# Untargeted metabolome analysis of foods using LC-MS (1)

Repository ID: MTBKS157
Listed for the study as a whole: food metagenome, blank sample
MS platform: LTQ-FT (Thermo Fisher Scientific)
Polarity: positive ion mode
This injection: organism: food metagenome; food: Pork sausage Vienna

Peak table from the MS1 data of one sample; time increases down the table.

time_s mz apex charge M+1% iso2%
5456 1034.587 1.1e5 1 64 -
5459 1052.693 2.1e5 1 72 27
5463 628.337 2.5e5 1 42 -
5463 238.216 1.2e5 1 16 -
5475 728.363 1.3e5 1 41 -
5479 597.295 3.4e6 1 41 9
5479 482.420 8.0e5 1 34 6
5479 710.353 4.3e5 1 49 13
5479 1193.585 4.1e5 1 79 37
5479 1078.709 2.8e5 1 76 29
5490 609.295 1.4e5 1 41 -
5504 583.280 3.1e5 1 39 22
5504 273.242 1.4e5 - - -
5508 623.311 4.6e5 1 41 9
5508 312.159 1.1e5 2 30 -
5512 571.279 4.0e5 1 37 -
5517 938.493 1.6e5 1 57 21
5525 342.206 6.2e6 1 24 3
5525 683.403 3.3e6 1 47 12
5525 455.265 2.2e5 1 24 -
5525 705.385 1.3e5 1 45 -
5528 577.399 6.7e5 1 41 9
5528 573.295 6.1e5 1 38 9
5528 914.493 3.4e5 1 73 21
5532 236.201 7.1e5 1 17 -
5532 879.618 1.2e5 - - -
5535 440.313 7.6e5 1 23 4
5535 297.242 3.7e5 1 22 -
5550 508.435 4.1e5 1 36 7
5562 623.311 8.1e5 1 41 -
5562 736.369 3.1e5 1 47 13
5570 356.221 2.1e6 1 25 3
5570 711.434 4.3e5 1 52 14
5573 715.346 1.3e5 1 45 10
5605 597.295 1.6e6 1 42 9
5605 710.353 4.1e5 1 46 12
5618 464.313 3.6e6 1 27 5
5622 927.619 1.1e6 1 53 16
5628 354.206 3.5e5 1 24 -
5657 654.353 1.1e5 - - -
5676 709.417 2.1e5 - - -
5676 940.509 2.0e5 1 63 -
5676 375.264 1.1e5 1 20 -
5679 344.221 1.3e7 1 23 3
5679 687.435 8.2e6 1 46 13
5679 457.280 2.3e5 1 32 -
5683 966.524 1.9e5 - - -
5690 623.311 1.2e6 1 43 10
5690 701.451 2.6e5 1 48 11
5690 736.369 2.6e5 1 47 11
5690 654.353 1.5e5 1 39 12
5690 754.379 1.1e5 - - -
5698 358.237 4.9e5 1 25 -
5711 710.354 2.6e5 1 42 -
5715 619.277 1.1e5 1 43 -
5719 609.295 3.4e5 1 42 10
5719 301.273 2.3e5 1 21 -
5723 597.295 2.2e6 1 41 -
5723 283.263 2.5e5 1 22 -
5733 370.237 1.0e5 1 24 -
5746 599.310 8.5e5 1 41 10
5746 712.369 3.0e5 1 41 11
5755 722.353 1.1e5 1 47 11
5764 252.232 7.0e5 1 17 -
5777 466.328 6.0e5 1 27 -
5782 299.258 2.0e5 1 20 -
5782 931.649 1.1e5 1 52 -
5790 710.353 1.4e5 1 46 -
5799 356.221 2.8e5 1 25 3
5803 623.311 5.8e5 1 40 -
5803 736.369 1.5e5 1 51 -
5812 484.435 6.6e5 1 33 6
5826 510.451 3.2e5 1 33 6
5826 368.222 2.3e5 1 26 4
5826 464.313 1.2e5 1 27 -
5826 327.271 1.1e5 - - -
5842 625.323 1.1e5 1 36 10
5857 623.311 6.0e5 1 41 -
5857 736.369 1.4e5 1 52 -
5865 520.269 1.1e5 1 32 -
5878 250.216 6.6e5 1 17 2
5922 623.311 2.5e6 1 43 10
5927 645.293 2.6e5 1 44 11
5931 736.369 3.3e5 1 48 13
5931 1267.603 1.1e5 1 80 34
5931 370.237 9.3e4 1 24 -
5958 384.252 3.7e6 1 27 4
5958 767.497 9.6e5 1 52 15
5972 753.481 1.5e5 1 49 14
5984 370.237 1.5e6 1 25 4
5984 739.467 2.9e5 1 47 13
5994 732.373 1.4e5 1 44 -
5997 737.328 1.5e5 - - -
6003 937.862 1.8e5 1 85 42
6003 885.790 1.3e5 1 71 30
6006 666.602 2.1e5 1 53 23
6006 643.587 1.5e5 1 46 -
6013 438.298 2.5e5 1 23 7
6013 663.452 2.1e5 1 46 11
6013 680.480 1.1e5 1 52 -
6017 301.273 9.8e4 - - -
6020 276.232 1.2e5 - - -
6028 627.343 5.6e5 1 43 -
6028 740.402 1.0e5 - - -
6032 737.328 2.1e5 1 47 -
6032 732.373 1.9e5 1 47 -
6037 694.495 2.4e5 1 50 11
6045 386.269 6.8e5 1 27 -
6050 264.232 1.6e6 1 19 -
6050 527.457 2.2e5 - - -
6054 398.268 4.3e5 1 26 -
6054 747.521 1.6e5 - - -
6061 643.586 1.7e5 1 56 -
6064 382.237 2.4e6 1 25 4
6064 763.467 4.6e5 1 54 12
6064 495.296 1.1e5 - - -
6073 280.263 4.2e5 1 19 -
6077 372.253 7.4e5 1 24 -
6082 592.548 1.1e5 1 52 -
6090 287.258 3.0e5 1 17 -
6090 952.841 1.5e5 - - -
6090 269.247 1.2e5 - - -
6094 911.806 1.9e6 1 75 32
6094 937.861 5.4e5 1 79 42
6094 817.417 1.5e5 1 46 29
6094 1250.148 1.4e5 1 104 -
6094 564.535 9.3e4 1 42 -
6098 861.790 3.4e5 1 64 -
6098 354.300 1.5e5 1 23 -
6098 879.799 1.2e5 - - -
6102 666.602 4.3e5 1 52 19
6102 643.587 2.9e5 1 53 19
6110 422.269 5.8e5 1 29 4
6110 388.284 9.4e4 - - -
6114 290.247 3.5e5 1 20 -
6123 300.289 2.8e5 1 19 -
6127 280.263 3.2e5 1 19 -
6132 396.253 1.1e6 1 27 -
6132 625.558 3.3e5 1 48 16
6132 879.799 2.3e5 1 66 -
6136 255.232 1.3e6 1 18 -
6136 937.856 7.7e5 1 77 43
6136 1250.143 2.5e5 1 87 64
6136 951.841 2.2e5 1 72 56
6140 639.556 1.2e5 1 58 -
6140 448.285 1.1e5 1 30 -
6144 887.806 5.0e6 1 75 33
6144 607.254 5.1e5 - - -
6144 1200.092 3.8e5 - - -
6144 1202.100 1.9e5 - - -
6144 267.268 1.6e5 - - -
6144 650.544 1.2e5 - - -
6144 901.788 1.1e5 - - -
6144 905.816 1.0e5 - - -
6144 595.546 1.0e5 1 41 -
6148 940.867 9.7e4 - - -
6152 963.858 3.8e5 1 81 -
6152 651.574 2.9e5 1 51 54
6157 266.248 3.9e5 1 17 -
6164 384.253 4.9e5 1 26 -
6168 326.305 4.3e5 1 22 -
6168 306.279 1.7e5 1 22 -
6176 412.284 6.9e5 1 27 -
6176 584.358 9.8e4 1 33 -
6180 281.247 2.6e5 1 19 -
6199 963.859 1.5e5 - - -
6199 651.574 1.2e5 1 54 -
6204 609.270 1.2e5 1 42 -
6216 332.294 9.5e4 - - -
6222 398.268 2.1e6 1 27 4
6222 795.529 5.0e5 1 57 16
6222 511.328 1.8e5 1 32 -
6222 429.311 1.7e5 1 29 -
6222 499.353 1.4e5 1 40 -
6222 443.327 1.1e5 1 27 -
6234 609.271 2.3e5 1 38 -
6239 937.862 1.1e5 1 69 -
6239 939.846 9.7e4 1 63 30
6266 268.263 1.4e5 1 21 -
6276 278.248 3.7e5 1 20 -
6286 666.603 2.1e5 1 55 19
6286 643.588 1.4e5 1 53 15
6288 653.573 1.4e5 1 50 20
6290 881.816 4.7e5 1 69 31
6290 937.862 3.3e5 1 84 41
6290 863.806 2.5e5 1 75 37
6297 282.279 1.4e6 1 18 -
6297 594.564 9.1e5 1 45 12
6297 593.276 5.5e5 - - -
6308 576.098 1.9e5 - - -
6308 438.217 1.5e5 1 23 -
6308 227.983 1.3e5 - - -
